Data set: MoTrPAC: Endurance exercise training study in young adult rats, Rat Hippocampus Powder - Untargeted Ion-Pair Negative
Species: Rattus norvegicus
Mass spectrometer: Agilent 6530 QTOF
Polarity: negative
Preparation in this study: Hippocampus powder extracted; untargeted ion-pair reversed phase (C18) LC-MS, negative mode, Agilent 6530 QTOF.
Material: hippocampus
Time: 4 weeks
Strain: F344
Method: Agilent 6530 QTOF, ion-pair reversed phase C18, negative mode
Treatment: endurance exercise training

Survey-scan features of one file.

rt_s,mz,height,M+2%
868,1054.016,1.8e3,-
868,1052.027,1.8e3,-
868,986.023,1.6e3,-
868,1075.026,1.6e3,-
868,930.021,1.4e3,-
868,1016.014,1.4e3,-
868,1043.038,1.3e3,-
868,1089.001,1.3e3,-
868,944.010,1.2e3,-
869,872.009,4.8e3,-
869,573.303,2.4e3,-
869,1102.029,2.1e3,-
869,1028.032,1.8e3,-
869,1118.034,1.7e3,-
869,493.324,1.7e3,-
869,990.018,1.6e3,-
869,892.983,1.5e3,-
869,974.014,1.4e3,-
869,874.013,1.4e3,-
869,997.007,1.4e3,-
869,970.026,1.3e3,-
869,787.593,1.2e3,-
869,1101.027,1.2e3,-
870,1062.013,4.9e3,-
870,1041.033,3.8e3,-
870,1166.016,3.5e3,-
870,1035.005,3.4e3,-
870,494.322,2.8e3,-
870,940.012,2.6e3,-
870,966.007,2.4e3,-
870,1066.026,2.4e3,-
870,1142.036,2.1e3,-
870,570.322,2.0e3,-
870,1194.052,1.8e3,-
870,472.340,1.8e3,-
870,1173.041,1.6e3,-
870,1086.043,1.6e3,-
870,1157.052,1.2e3,-
870,948.028,1.2e3,-
870,912.013,1.1e3,-
870,1073.039,1.1e3,-
871,279.158,3.6e3,-
871,1166.672,3.6e3,-
871,327.189,2.1e3,-
871,810.583,1.9e3,-
871,1132.045,1.8e3,-
871,1006.017,1.6e3,-
871,1063.008,1.5e3,-
871,542.308,1.5e3,-
871,942.012,1.4e3,-
871,1012.029,1.3e3,-
871,553.997,1.2e3,-
871,143.988,1.1e3,-
873,469.030,1.6e3,-
873,512.307,1.5e3,-
873,1114.048,1.5e3,-
873,574.308,1.3e3,-
874,572.311,4.4e3,-
874,1144.041,1.7e3,-
874,1046.035,1.5e3,-
874,141.018,1.2e3,-
875,389.308,5.0e3,-
875,1160.945,2.9e3,-
875,543.366,2.3e3,-
875,567.100,1.9e3,-
875,1172.039,1.4e3,-
875,1018.032,1.1e3,-
875,1171.046,1.1e3,-
876,544.278,3.9e3,-
876,900.252,2.6e3,-
876,985.228,2.6e3,-
876,1064.028,1.6e3,-
876,731.303,1.6e3,-
876,374.162,1.5e3,-
876,994.016,1.5e3,-
876,1042.008,1.4e3,-
876,1163.003,1.4e3,-
876,1152.030,1.4e3,-
876,1132.030,1.3e3,-
876,858.169,1.3e3,-
876,1098.019,1.3e3,-
876,483.122,1.2e3,-
877,394.169,1.7e3,-
877,498.293,1.6e3,-
877,907.001,1.4e3,-
877,1194.017,1.3e3,-
877,1128.019,1.3e3,-
877,1174.028,1.3e3,-
877,1166.018,1.3e3,-
877,1054.016,1.3e3,-
877,1155.031,1.2e3,-
877,1081.010,1.2e3,-
877,768.443,1.1e3,-
878,645.317,4.8e3,39
878,900.044,3.4e3,-
878,518.262,2.4e3,-
878,1172.019,1.7e3,-
878,1102.015,1.6e3,-
878,1192.030,1.5e3,-
878,143.990,1.5e3,-
878,515.287,1.4e3,-
878,1086.024,1.3e3,-
878,1022.008,1.2e3,-
878,298.152,1.2e3,-
878,1058.023,1.1e3,-
878,1056.008,1.1e3,-
879,953.433,4.9e3,-
879,227.200,3.3e3,-
879,730.297,3.1e3,-
879,815.277,3.1e3,-
879,130.944,2.9e3,-
879,475.168,2.8e3,-
879,745.464,2.7e3,-
879,489.360,2.2e3,-
879,737.053,1.8e3,-
879,826.777,1.8e3,-
879,1130.018,1.6e3,-
879,231.941,1.5e3,-
879,505.339,1.4e3,-
879,557.174,1.3e3,-
879,937.401,1.2e3,-
879,1050.014,1.1e3,-
880,623.339,4.6e3,-
880,824.545,2.2e3,-
880,880.437,2.0e3,-
880,478.143,2.0e3,-
880,902.418,2.0e3,-
880,982.011,1.9e3,-
880,1186.032,1.8e3,-
880,554.446,1.6e3,-
880,1155.179,1.5e3,-
880,1148.021,1.5e3,-
880,1144.021,1.5e3,-
880,560.143,1.4e3,-
880,955.445,1.3e3,-
880,475.333,1.2e3,-
880,1009.374,1.2e3,-
880,558.426,1.1e3,-
880,1178.040,1.1e3,-
880,822.022,1.0e3,-
881,734.405,3.4e3,-
881,1040.030,2.8e3,-
881,810.590,2.7e3,-
881,731.616,1.9e3,-
881,955.981,1.8e3,-
881,667.616,1.8e3,-
881,497.313,1.6e3,-
881,1140.015,1.5e3,-
881,823.602,1.4e3,-
881,1120.026,1.4e3,-
881,1076.995,1.3e3,-
881,939.997,1.3e3,-
881,1084.020,1.3e3,-
881,491.314,1.2e3,-
881,597.299,1.2e3,-
881,563.123,1.2e3,-
881,587.325,1.1e3,-
881,115.920,1.1e3,-
882,397.223,3.4e3,-
882,822.605,2.3e3,54
882,1123.393,2.2e3,-
882,652.074,1.8e3,-
882,1062.016,1.6e3,-
882,632.279,1.6e3,-
882,112.985,1.6e3,-
882,1154.027,1.4e3,-
882,924.401,1.3e3,-
882,1096.034,1.1e3,-
882,1123.024,1.1e3,-
882,1094.016,1.1e3,-
882,566.234,1.1e3,-
883,481.253,4.8e3,-
883,931.453,3.7e3,28
883,327.192,2.9e3,-
883,954.439,2.6e3,-
883,728.259,2.5e3,-
883,390.306,1.8e3,-
883,1032.021,1.6e3,-
884,1129.145,3.6e3,-
884,914.063,3.3e3,-
884,441.249,2.3e3,-
884,865.292,1.9e3,-
884,868.266,1.8e3,-
884,485.276,1.8e3,-
884,787.267,1.7e3,-
884,871.239,1.6e3,-
884,526.312,1.4e3,-
884,811.596,1.1e3,-
885,1188.555,4.5e3,-
885,783.290,4.3e3,-
885,507.268,3.3e3,-
885,570.327,3.0e3,-
885,552.329,1.8e3,-
885,402.295,1.5e3,-
886,845.176,3.3e3,-
886,493.335,2.1e3,-
886,1015.129,2.0e3,-
886,1137.532,2.0e3,-
886,672.247,1.7e3,-
886,495.333,1.7e3,-
886,727.638,1.7e3,-
886,667.624,1.6e3,-
886,1185.079,1.2e3,-
887,253.216,3.0e3,-
887,545.278,2.8e3,-
887,930.153,2.7e3,-
887,557.280,2.5e3,-
887,637.273,2.5e3,-
887,561.351,2.4e3,-
887,390.311,1.7e3,-
887,894.455,1.6e3,-
887,725.224,1.6e3,-
887,1052.432,1.5e3,-
887,558.291,1.3e3,-
887,1178.027,1.2e3,-
890,658.369,4.1e3,-
890,557.383,3.3e3,-
890,494.260,3.1e3,-
890,654.255,2.5e3,-
890,492.129,2.2e3,-
890,673.306,2.0e3,-
890,112.977,1.7e3,-
890,848.389,1.5e3,-
890,592.258,1.3e3,-
890,984.923,1.2e3,-
890,401.869,1.1e3,-
891,552.290,4.4e3,-
891,507.235,4.4e3,-
891,868.454,4.3e3,-
891,750.016,4.0e3,-
891,834.987,3.7e3,-
891,919.958,3.1e3,-
891,826.408,3.0e3,-
891,953.420,2.7e3,-
891,651.325,2.5e3,-
891,810.539,2.2e3,-
891,586.284,1.7e3,-
891,489.331,1.6e3,-
891,758.279,1.6e3,-
891,1174.874,1.5e3,-
891,928.218,1.4e3,-
891,882.551,1.3e3,-
891,688.279,1.2e3,-
891,668.575,1.2e3,-
891,386.997,1.1e3,-
891,1018.331,1.1e3,-
892,495.296,2.0e3,-
894,389.280,4.0e3,-
894,872.386,2.9e3,38
894,957.356,2.3e3,-
894,581.279,2.3e3,-
894,1089.906,2.0e3,-
894,1004.929,1.9e3,-
894,731.568,1.9e3,-
894,656.782,1.9e3,-
894,231.926,1.6e3,-
894,843.248,1.6e3,-
894,741.752,1.6e3,-
894,996.668,1.5e3,-
894,468.994,1.5e3,-
894,751.018,1.4e3,-
894,666.046,1.3e3,-
895,1071.487,2.0e3,-
896,864.123,4.4e3,-
896,496.276,4.2e3,-
896,1049.482,3.7e3,-
896,892.450,3.1e3,-
896,1119.037,2.9e3,-
896,688.233,2.8e3,-
896,949.094,2.7e3,-
896,822.550,2.2e3,-
896,557.257,2.0e3,-
896,1039.959,1.9e3,-
896,1042.330,1.7e3,-
896,977.420,1.5e3,-
896,1139.100,1.4e3,-
896,143.981,1.3e3,-
896,1054.125,1.1e3,-
897,714.245,4.1e3,-
897,484.241,3.3e3,-
897,1034.066,3.0e3,-
897,607.239,3.0e3,-
897,1068.532,2.5e3,-
897,884.186,2.3e3,-
897,1025.484,1.8e3,-
897,969.156,1.6e3,-
897,1092.531,1.5e3,-
897,1047.465,1.3e3,-
897,558.252,1.2e3,-
897,933.360,1.1e3,-
897,955.904,1.1e3,-
898,59.010,4.3e3,-
901,570.287,3.9e3,-
901,1052.337,3.5e3,-
901,297.154,2.2e3,-
901,557.295,1.9e3,-
901,312.173,1.9e3,-
901,727.644,1.7e3,-
901,407.188,1.4e3,-
901,580.117,1.4e3,-
901,476.278,1.2e3,-
901,543.313,1.2e3,-
901,835.046,1.1e3,-
901,657.428,1.1e3,-
901,884.254,1.1e3,-
901,481.123,1.1e3,-
901,542.302,1.1e3,-
902,679.245,4.7e3,-
902,591.292,3.3e3,-
902,730.621,2.8e3,-
902,849.202,2.4e3,-
902,421.205,1.9e3,-
902,810.598,1.8e3,-
902,882.534,1.7e3,-
902,573.308,1.6e3,-
902,390.311,1.4e3,-
902,143.991,1.4e3,-
902,1019.155,1.3e3,-
902,629.244,1.2e3,-
902,472.004,1.2e3,-
902,554.007,1.2e3,-
903,496.313,4.7e3,-
903,578.346,3.7e3,-
903,362.237,3.2e3,-
903,764.223,3.0e3,-
903,1081.719,2.7e3,-
903,1040.038,1.9e3,-
903,667.624,1.8e3,-
903,934.179,1.7e3,-
903,112.986,1.5e3,-
903,475.329,1.5e3,-
903,378.242,1.4e3,-
903,665.094,1.3e3,-
903,666.299,1.3e3,-
903,787.611,1.2e3,-
903,1188.981,1.2e3,-
903,316.922,1.1e3,-
903,1033.991,1.0e3,-
904,682.284,4.5e3,-
904,337.206,3.9e3,-
904,568.255,3.3e3,-
904,571.854,3.1e3,-
904,389.309,2.9e3,-
904,679.110,2.4e3,-
904,849.066,2.3e3,-
904,679.305,2.3e3,90
904,822.610,1.9e3,-
904,764.088,1.8e3,-
904,767.259,1.8e3,-
904,491.323,1.7e3,-
904,727.378,1.5e3,-
904,469.029,1.4e3,-
904,647.323,1.4e3,-
904,852.235,1.4e3,-
904,1103.999,1.3e3,-
904,565.276,1.1e3,-
905,59.015,5.0e3,-
905,911.764,3.7e3,-
905,996.742,3.4e3,-
905,594.132,3.1e3,-
905,1166.695,2.8e3,-
905,494.331,2.5e3,-
905,977.499,1.3e3,-
905,556.983,1.1e3,-
905,468.284,1.1e3,-
906,568.311,1.4e3,-
907,718.359,3.0e3,-
907,648.285,1.6e3,-
908,424.146,4.5e3,-
908,496.275,4.4e3,-
908,1067.104,4.1e3,-
908,607.215,3.5e3,-
908,452.243,3.4e3,-
908,573.379,2.7e3,-
908,996.665,2.6e3,-
908,834.468,2.1e3,-
908,629.196,2.0e3,-
908,509.116,2.0e3,-
908,341.174,2.0e3,-
908,711.329,1.7e3,-
908,667.573,1.5e3,-
908,814.194,1.4e3,-
908,495.266,1.4e3,-
908,727.319,1.3e3,-
908,386.995,1.2e3,-
908,806.439,1.1e3,-
908,955.901,1.1e3,-
909,956.045,4.3e3,-
909,1052.572,4.1e3,-
909,1137.543,2.7e3,-
909,297.131,2.2e3,-
909,849.136,2.2e3,-
909,594.087,2.0e3,-
909,575.329,2.0e3,-
909,637.304,2.0e3,-
909,1004.541,2.0e3,-
909,401.869,1.8e3,-
909,714.167,1.8e3,-
909,822.549,1.7e3,-
909,721.277,1.6e3,-
